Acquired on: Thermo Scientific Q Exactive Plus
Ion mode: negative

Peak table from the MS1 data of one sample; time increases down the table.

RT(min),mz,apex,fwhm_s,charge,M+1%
14.41,390.2139,8.7e4,3,1,19
14.42,106.0410,3.6e5,2,-,-
14.42,547.3490,2.5e5,3,1,33
14.42,586.3599,1.3e5,3,1,33
14.42,401.2334,1.1e5,3,1,26
14.43,355.2280,8.5e4,3,-,-
14.44,582.5103,4.2e5,17,1,39
14.44,509.3849,1.2e5,18,1,38
14.44,691.4039,9.0e4,2,1,37
14.44,555.2842,8.0e4,7,1,28
14.45,621.5210,3.2e5,14,1,36
14.46,407.2440,1.3e5,2,1,25
14.47,285.2436,2.6e5,3,1,22
14.47,447.2966,8.9e4,3,1,22
14.47,395.1897,8.9e4,6,1,25
14.47,486.3073,8.2e4,3,1,29
14.48,589.3030,1.2e5,5,1,39
14.50,270.9427,1.9e5,119,-,-
14.51,169.0255,7.4e5,4,1,7
14.51,327.2331,5.5e5,3,1,22
14.51,116.9209,2.0e5,27,-,-
14.51,512.3230,1.7e5,3,1,30
14.52,487.1135,1.9e5,3,1,36
14.52,526.1245,9.9e4,2,1,51
14.54,327.2905,8.1e4,4,1,24
14.55,409.3073,9.9e4,3,1,27
14.56,370.2963,5.1e5,3,1,22
14.59,417.3009,2.1e5,3,1,31
14.59,83.0251,1.2e5,2,-,-
14.59,145.0515,8.6e4,2,-,-
14.59,163.1126,2.1e5,3,1,12
14.59,475.2887,1.4e5,44,1,32
14.59,424.2490,1.2e5,3,1,29
14.59,297.2434,9.2e4,3,1,16
14.60,483.2726,4.8e5,8,1,22
14.60,353.2002,4.4e5,5,1,16
14.60,549.2868,4.2e5,9,1,32
14.60,588.2976,3.2e5,11,1,39
14.60,251.9481,1.4e5,18,-,-
14.60,497.2180,1.2e5,2,1,31
